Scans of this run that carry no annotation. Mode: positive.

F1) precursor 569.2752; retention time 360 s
569.278 100
567.266 18
541.287 7
509.259 13
481.258 4
441.203 5
411.193 4
311.146 9
295.150 6
271.151 4
237.111 8
211.095 4
199.113 5
197.080 9
193.082 6
181.085 5
163.072 4
153.095 6

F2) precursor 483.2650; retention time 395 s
481.278 9
339.291 6
313.271 26
312.265 13
311.256 100
309.296 6
251.128 7
237.227 6
237.113 10
225.045 8
223.096 11
209.118 6
195.101 12
181.085 11
179.104 7
163.076 8
155.011 7
137.059 8
123.042 21
112.990 8
107.083 5
95.086 8

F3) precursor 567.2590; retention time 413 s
567.259 89
565.244 100
539.267 9
537.242 4
524.273 3
523.274 11
479.207 3
467.242 5

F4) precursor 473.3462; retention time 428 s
473.345 100
373.228 8
282.137 3
251.049 3
237.112 4
209.076 3
197.080 4
154.085 4
142.084 5
137.056 4
135.120 3
123.043 4
107.084 4
94.063 3

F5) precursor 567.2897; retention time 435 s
567.297 100
565.244 39
549.252 6
523.271 9
508.292 6
455.213 5
321.244 5
271.164 4
267.123 6
197.080 6
193.085 7
181.081 9
179.113 5
171.033 5
137.054 4
123.080 5
123.044 6
111.079 7

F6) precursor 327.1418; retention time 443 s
197.081 12
187.224 15
186.222 100
183.063 6
179.068 10
157.018 10
123.080 10
121.063 8
112.994 6
95.016 8

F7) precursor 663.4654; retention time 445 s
663.465 100
661.426 2
251.125 2
209.081 2
179.066 2
177.089 2

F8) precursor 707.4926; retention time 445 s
707.493 100
705.505 4
705.386 3
437.206 2
409.230 2
237.108 3
137.059 3

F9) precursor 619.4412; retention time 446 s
619.439 100
558.018 31
541.004 5
540.007 87
477.990 33
475.995 18
457.983 10
455.987 18
415.973 11
413.978 10
411.980 4
393.970 20
373.969 4
351.959 9
333.950 4
331.955 14
329.960 6
291.936 4
290.929 4
289.942 7
269.936 4
125.992 4

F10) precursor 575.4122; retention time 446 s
575.414 100
573.291 2
535.264 3
313.159 1
311.186 1
311.139 1
269.133 1
255.119 1
253.144 1
237.108 1
235.131 2
183.060 1
181.081 2
179.071 1
137.059 2
123.041 3
121.104 1

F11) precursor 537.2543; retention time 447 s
537.250 100
535.377 15
534.391 6
509.258 13
477.233 9
465.243 6
464.220 21
440.223 5
279.125 6
277.142 5
267.117 6
251.125 8
237.115 10
209.112 6
209.080 8
181.084 7

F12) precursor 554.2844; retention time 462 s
554.285 59
552.268 54
551.264 100
536.262 9
535.273 20
533.254 8
525.286 6
524.254 8
523.265 13
495.265 4
480.255 5
479.240 12
478.240 23
463.254 5
436.218 5
423.242 4
422.250 4
295.154 6
237.109 4
179.068 5
137.057 4
123.043 10

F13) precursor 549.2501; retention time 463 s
549.250 100
547.364 3
535.268 2
533.258 2
524.270 3
523.269 13
522.255 8
521.257 30
495.275 4
494.266 6
493.265 9
479.244 3
478.236 8
464.225 2
461.197 3
447.223 3
435.264 2
433.203 6
422.245 2
421.243 5
419.221 2
419.192 2

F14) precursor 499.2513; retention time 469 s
497.352 28
497.281 25
311.186 24
295.149 45
293.128 22
253.140 29
251.127 32
237.110 90
235.132 40
233.112 22
223.096 27
209.080 23
197.079 35
195.098 71
193.084 21
183.062 27
181.085 56
179.104 29
177.090 28
137.057 44
123.081 42
123.043 100

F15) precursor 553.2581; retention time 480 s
553.257 100
551.351 6
551.267 26
550.247 4
493.329 6
478.241 5
419.181 10
323.154 4
307.154 7
295.149 7
279.123 5
269.139 4
251.126 7
249.115 5
237.108 9
223.090 8
209.082 5
195.103 6
181.086 6
140.068 4
137.056 5
123.039 7

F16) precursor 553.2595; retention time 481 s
553.254 100
551.263 21
550.623 4
523.267 4
419.190 3
351.177 3
309.166 4
277.135 3
265.106 3
251.124 5
251.092 4
237.108 11
235.135 5
223.095 5
211.096 6
195.102 5
181.083 12
177.088 4
135.079 3
123.041 8
119.083 3

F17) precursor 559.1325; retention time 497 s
559.131 100
557.332 4
557.286 6
313.165 6
302.208 4
301.212 9
295.152 9
239.128 6
237.107 9
226.068 4
223.090 5
221.116 4
211.094 5
197.080 10
195.099 8
183.066 6
181.083 7
165.051 5
139.075 7
137.059 4
123.083 6
123.042 26

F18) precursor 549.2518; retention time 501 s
549.249 100
547.361 3
521.251 5
505.256 7
503.248 7
476.226 4
295.153 3
295.123 4
267.126 5
251.128 4
237.111 6
235.134 4
223.090 5
211.097 4
197.079 4
195.101 6
191.072 3
181.086 4
179.068 4
137.057 4
113.062 4
99.042 4

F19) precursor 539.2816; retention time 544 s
537.282 22
496.302 51
495.298 100
409.224 9
369.197 7
295.150 15
284.293 7
282.276 12
279.117 8
277.141 7
249.116 7
239.086 7
237.111 26
223.093 8
209.079 8
197.077 7
195.101 11
181.082 17
177.090 7
163.072 10
137.058 8
123.041 10

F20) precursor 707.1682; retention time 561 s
707.169 100
705.373 4
357.069 3
351.174 3
337.206 3
325.162 2
311.147 4
291.160 2
271.114 2
255.123 4
253.109 4
237.111 6
223.091 4
211.096 3
209.078 5
197.077 4
195.096 3
193.083 4
181.084 5
179.068 3
137.058 3
123.042 3

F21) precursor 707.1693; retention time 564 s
707.170 100
705.372 8
409.222 5
399.198 6
385.187 6
367.172 9
341.167 5
329.159 15
311.144 5
293.131 5
277.140 5
271.113 5
269.134 9
238.114 5
237.111 8
223.094 6
209.081 6
195.096 5
184.887 6
181.085 10
137.056 10
123.041 15

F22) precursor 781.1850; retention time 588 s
781.187 100
459.219 4
437.214 4
425.216 4
423.224 3
399.200 3
383.204 3
381.190 3
369.182 3
357.065 3
349.198 3
329.154 4
311.149 5
299.062 3
265.145 3
237.110 4
226.952 4
223.062 3
209.079 8
195.101 4
181.082 3
123.043 6

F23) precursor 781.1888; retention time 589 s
781.188 100
779.510 4
385.189 7
369.192 10
367.169 6
341.160 4
329.153 4
295.148 6
287.120 4
255.121 7
251.127 6
237.109 7
226.950 5
211.094 5
205.046 4
197.079 7
195.101 7
193.083 7
181.083 4
139.075 4
137.058 11
123.042 10

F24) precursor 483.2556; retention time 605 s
483.255 35
481.246 32
353.190 18
311.145 17
295.154 62
293.135 26
267.116 22
251.124 24
239.088 17
237.110 100
235.130 47
221.116 22
209.115 17
209.079 29
195.100 47
193.084 32
184.888 20
181.085 49
179.068 37
177.091 20
137.057 31
123.042 64

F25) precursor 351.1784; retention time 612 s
351.176 58
349.186 25
295.147 10
294.138 18
293.136 100
291.152 13
291.119 14
265.142 9
237.108 23
235.129 9
235.094 65
233.115 11
221.115 9
209.077 14
193.084 17
181.085 11
179.067 20
163.072 13
125.020 8
123.041 18
90.976 10
80.947 9

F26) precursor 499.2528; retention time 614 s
499.254 20
497.267 26
369.187 40
325.161 20
311.148 20
309.168 23
295.151 50
267.122 25
255.121 40
251.123 32
237.111 100
235.130 26
209.078 46
197.078 31
195.099 50
193.084 31
181.084 66
179.106 30
179.067 36
137.059 47
123.042 88
90.977 22

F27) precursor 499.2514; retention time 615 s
499.255 22
497.274 22
369.190 26
325.158 21
311.147 25
309.166 20
295.152 36
255.120 28
251.124 39
239.124 18
237.110 76
223.097 25
209.080 22
197.078 25
195.099 46
193.084 21
181.083 61
179.068 33
165.052 18
137.058 35
123.042 100
90.977 20

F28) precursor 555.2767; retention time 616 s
553.303 30
353.192 22
323.148 21
311.148 23
309.165 21
295.152 41
293.138 20
267.123 23
251.126 27
239.086 21
237.110 100
235.128 21
223.095 27
221.114 23
209.080 24
195.100 67
193.084 46
181.084 55
177.091 29
165.052 26
163.075 21
123.042 80

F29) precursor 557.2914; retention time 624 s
557.294 24
555.280 28
353.198 27
351.176 24
309.170 27
295.151 60
293.136 25
255.119 25
251.126 52
237.110 100
235.130 37
226.951 27
223.097 51
211.094 31
209.079 37
197.080 32
195.100 43
193.083 37
181.084 66
177.090 30
137.057 41
123.042 75

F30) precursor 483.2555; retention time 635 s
483.259 34
481.264 25
481.238 24
353.198 17
351.173 19
311.148 17
295.152 75
255.122 20
253.103 18
237.109 100
235.130 37
223.095 27
209.116 23
209.078 40
195.099 47
193.086 39
181.085 46
179.066 26
177.088 20
137.059 20
123.042 71
121.064 17

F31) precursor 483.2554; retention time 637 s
483.257 21
481.282 25
481.240 30
353.195 20
351.180 16
307.152 15
295.152 55
293.171 17
253.141 26
251.126 19
238.114 16
237.110 100
235.131 44
223.094 35
221.115 22
209.080 47
195.098 62
193.084 18
181.084 51
179.068 35
137.058 26
123.042 62

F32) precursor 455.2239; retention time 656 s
455.225 30
453.245 27
295.153 37
281.138 22
269.134 21
267.119 41
255.121 34
251.092 21
237.112 55
223.095 29
211.095 24
209.081 49
197.078 49
195.099 31
193.083 31
183.062 18
181.084 48
179.105 24
179.066 20
163.075 18
123.042 100
121.063 36

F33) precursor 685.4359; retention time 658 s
685.436 100
385.185 1
381.191 1
369.193 1
367.175 1
351.181 1
329.155 1
311.145 1
295.151 1
267.120 1
255.120 1
237.109 1
226.952 1
209.077 1
197.081 1
195.100 1
183.063 1
181.084 1
158.964 1
137.056 1
132.987 1
123.042 2

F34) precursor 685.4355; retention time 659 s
685.436 100
385.184 1
369.187 1
329.154 1
313.164 1
311.147 1
295.153 1
255.122 1
251.126 1
237.111 2
216.923 1
209.080 1
197.078 1
195.100 2
193.084 1
183.062 1
181.084 1
179.107 1
179.068 1
177.087 1
137.058 1
123.041 2

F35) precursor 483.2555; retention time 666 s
483.257 27
481.271 22
481.239 17
353.192 19
351.176 18
309.168 14
295.152 43
293.136 15
253.142 14
251.123 27
237.109 100
235.129 24
223.093 23
209.078 19
197.079 23
195.099 28
193.084 26
181.084 41
179.069 31
177.089 17
123.042 51
121.063 15

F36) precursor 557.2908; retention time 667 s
557.295 29
555.309 37
555.277 40
311.147 41
295.151 45
293.173 23
293.137 25
267.121 37
253.138 27
251.126 37
237.109 100
235.130 23
226.952 40
223.095 29
209.078 23
197.079 39
195.099 83
193.084 27
181.084 72
158.964 38
137.059 37
123.041 85

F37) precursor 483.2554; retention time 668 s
483.254 29
481.239 23
353.191 21
351.178 16
295.152 63
293.134 25
253.142 16
251.126 26
251.089 16
237.110 91
235.130 28
221.115 17
209.114 23
209.080 18
197.078 19
195.100 40
193.081 23
181.084 43
179.105 25
179.068 35
137.058 27
123.042 100

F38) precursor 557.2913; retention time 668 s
557.288 32
329.157 25
311.145 43
295.150 66
253.141 26
253.107 33
251.127 30
237.110 62
235.130 25
226.951 50
216.922 32
209.078 36
197.078 32
195.101 60
193.083 34
181.084 84
179.068 50
177.090 44
158.964 50
137.058 52
123.042 100
90.977 27

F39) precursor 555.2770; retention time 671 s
365.194 25
323.150 28
311.143 45
309.164 27
295.151 78
293.137 35
255.119 34
251.125 63
237.110 100
235.130 25
226.949 34
223.095 34
209.076 38
197.079 36
195.099 80
193.084 39
181.084 84
179.106 27
179.068 49
158.964 49
137.058 48
123.042 100

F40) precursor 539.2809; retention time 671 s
539.280 9
537.266 7
309.168 7
299.307 21
295.151 17
293.134 8
283.284 23
282.279 100
281.296 18
267.121 7
251.126 10
239.092 7
237.111 21
235.130 7
209.079 11
195.098 15
193.083 8
181.084 20
179.069 9
177.090 7
137.057 10
123.042 20

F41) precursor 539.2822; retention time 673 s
537.303 5
537.277 5
351.178 5
311.148 5
299.304 20
295.150 9
293.138 4
283.283 16
282.280 100
281.295 15
279.121 4
251.123 7
237.110 15
235.130 7
209.080 7
200.952 5
195.100 9
193.083 6
181.084 8
179.069 5
177.089 5
123.042 15

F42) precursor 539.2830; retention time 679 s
539.283 6
311.146 5
307.150 7
299.305 24
295.153 13
293.137 4
283.283 22
282.280 100
281.295 16
277.140 5
251.127 10
237.110 16
235.132 5
223.093 6
209.077 5
200.952 4
197.079 6
195.099 11
193.084 4
183.063 4
181.083 11
123.041 10

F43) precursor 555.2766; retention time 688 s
555.278 34
553.289 28
325.162 27
311.148 55
309.167 37
295.153 74
293.136 29
291.158 28
255.120 26
251.124 57
237.110 70
235.131 24
226.951 39
209.082 35
197.079 71
195.099 63
193.085 30
181.083 77
179.069 38
158.965 27
137.058 50
123.042 100

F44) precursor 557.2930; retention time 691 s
425.218 40
311.149 41
309.165 40
295.152 65
293.172 43
293.135 39
255.118 62
253.144 42
251.126 49
239.127 39
237.111 95
235.131 43
226.952 60
211.093 43
209.081 44
195.100 70
193.084 45
181.083 100
179.068 57
158.964 57
137.057 79
123.042 94

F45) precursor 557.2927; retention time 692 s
557.292 34
555.275 31
369.194 25
351.179 31
311.149 29
309.170 28
295.154 60
293.172 35
255.120 44
253.105 33
251.128 36
237.110 100
235.132 42
226.954 28
216.922 28
209.079 30
197.080 55
195.099 30
181.083 86
158.964 39
137.058 51
123.042 88

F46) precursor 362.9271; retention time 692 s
361.277 14
361.237 25
361.199 9
361.152 12
307.154 22
307.114 8
305.213 17
305.138 15
295.153 12
295.114 14
277.144 10
249.107 9
237.109 19
226.951 22
223.094 11
195.097 13
193.084 28
179.068 7
158.965 57
123.043 8
121.062 7
90.977 100

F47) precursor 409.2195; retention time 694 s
409.219 48
407.209 23
351.178 33
349.196 15
295.152 32
293.138 19
291.159 14
277.141 18
237.110 100
235.131 15
235.093 15
223.095 43
221.116 18
209.078 16
195.100 15
193.084 25
181.085 22
179.106 20
179.068 54
177.088 24
163.073 14
123.042 43

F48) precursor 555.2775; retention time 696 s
555.272 25
553.294 28
351.180 26
311.147 43
309.167 27
295.152 62
255.118 23
253.143 27
251.125 32
237.110 79
235.131 39
226.951 27
221.116 23
209.080 27
197.078 35
195.101 58
193.083 36
181.083 69
179.069 24
163.072 26
137.058 33
123.042 100

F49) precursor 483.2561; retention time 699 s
483.255 27
481.243 27
353.194 17
351.176 26
309.169 25
295.151 54
293.136 26
253.139 21
253.110 16
251.127 20
238.112 16
237.110 100
235.129 43
223.094 34
209.077 21
195.100 58
193.084 25
181.083 52
179.068 44
177.088 34
137.058 39
123.042 68

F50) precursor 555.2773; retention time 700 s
553.281 28
313.164 26
311.148 42
295.151 63
293.136 29
267.118 30
255.121 33
251.126 52
237.110 72
235.131 44
226.952 39
223.095 26
209.080 34
197.079 52
195.100 69
193.084 24
181.084 47
179.069 40
158.964 39
137.059 41
123.042 100
121.062 26

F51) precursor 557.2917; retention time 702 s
557.294 30
555.283 22
351.178 21
313.159 23
311.149 31
309.166 24
295.151 54
293.136 22
255.121 34
253.140 26
251.128 33
237.110 59
235.131 35
226.951 32
209.081 30
197.079 41
195.101 47
181.084 55
179.068 30
158.964 29
137.058 38
123.042 100

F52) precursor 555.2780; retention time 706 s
553.288 25
367.212 24
311.147 29
309.165 31
307.155 31
295.152 60
253.144 25
251.125 38
237.110 80
226.951 22
223.092 30
211.097 22
209.081 32
197.078 25
195.099 52
193.084 32
181.083 52
179.068 40
158.965 31
137.057 33
123.041 100
90.978 25

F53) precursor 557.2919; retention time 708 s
557.292 32
555.303 25
427.231 28
311.148 40
295.152 42
293.173 26
267.120 29
255.123 27
251.126 32
237.111 100
235.131 28
223.093 26
211.094 31
209.077 30
197.080 27
195.100 68
193.083 36
181.084 77
179.068 38
158.964 34
137.057 28
123.042 66

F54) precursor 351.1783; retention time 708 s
351.175 55
349.196 22
349.162 10
295.149 9
294.141 17
293.135 100
291.155 10
251.123 8
249.150 7
237.111 32
236.094 7
235.094 75
233.114 11
223.095 19
221.114 10
209.080 16
193.085 13
181.087 14
179.069 20
165.052 8
163.074 14
123.042 20

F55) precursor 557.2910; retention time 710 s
311.149 44
295.151 66
267.121 28
255.121 29
253.143 23
253.105 26
251.123 35
239.090 23
237.108 60
235.131 23
223.095 24
211.093 41
209.079 40
197.080 49
195.100 54
193.085 42
181.083 74
179.106 26
179.068 26
158.966 27
137.058 24
123.042 100

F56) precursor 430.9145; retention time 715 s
429.318 6
375.217 13
307.150 6
297.136 6
295.116 20
237.110 12
226.951 54
224.097 7
221.117 6
209.078 19
197.079 10
195.100 9
193.084 6
191.067 8
181.084 15
179.110 6
165.054 7
158.964 100
156.989 5
137.060 10
123.042 24
90.977 68

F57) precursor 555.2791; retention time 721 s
555.284 33
553.259 40
427.233 23
351.179 31
325.163 23
311.149 40
307.152 24
295.153 50
255.120 23
253.140 29
251.125 33
237.111 100
235.133 30
223.096 32
197.078 26
195.100 57
193.084 24
181.084 87
179.069 26
158.963 24
137.058 42
123.043 91

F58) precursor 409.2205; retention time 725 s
409.220 72
407.241 26
407.205 29
351.177 36
349.198 23
349.165 18
295.150 23
293.174 17
293.137 18
291.161 16
237.110 100
235.095 16
223.095 39
221.115 18
209.079 27
195.099 33
183.065 15
181.085 33
179.106 32
179.068 77
177.087 22
123.041 21

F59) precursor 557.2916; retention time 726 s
555.273 37
425.211 24
313.162 23
311.145 45
309.169 24
295.152 37
293.135 29
253.141 25
251.125 59
237.111 100
235.130 24
226.953 26
223.095 28
216.924 32
197.080 52
195.099 55
193.084 46
181.084 85
179.069 30
158.963 35
137.057 44
123.042 67

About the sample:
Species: Rhinoceros unicornis
Acquired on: maXis
Study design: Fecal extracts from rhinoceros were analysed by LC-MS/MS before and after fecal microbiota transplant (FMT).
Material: feces
Method: maXis C18 UHPLC positive
Extract: methanol
Study: SD Zoo - Rhino FMT - Maxis
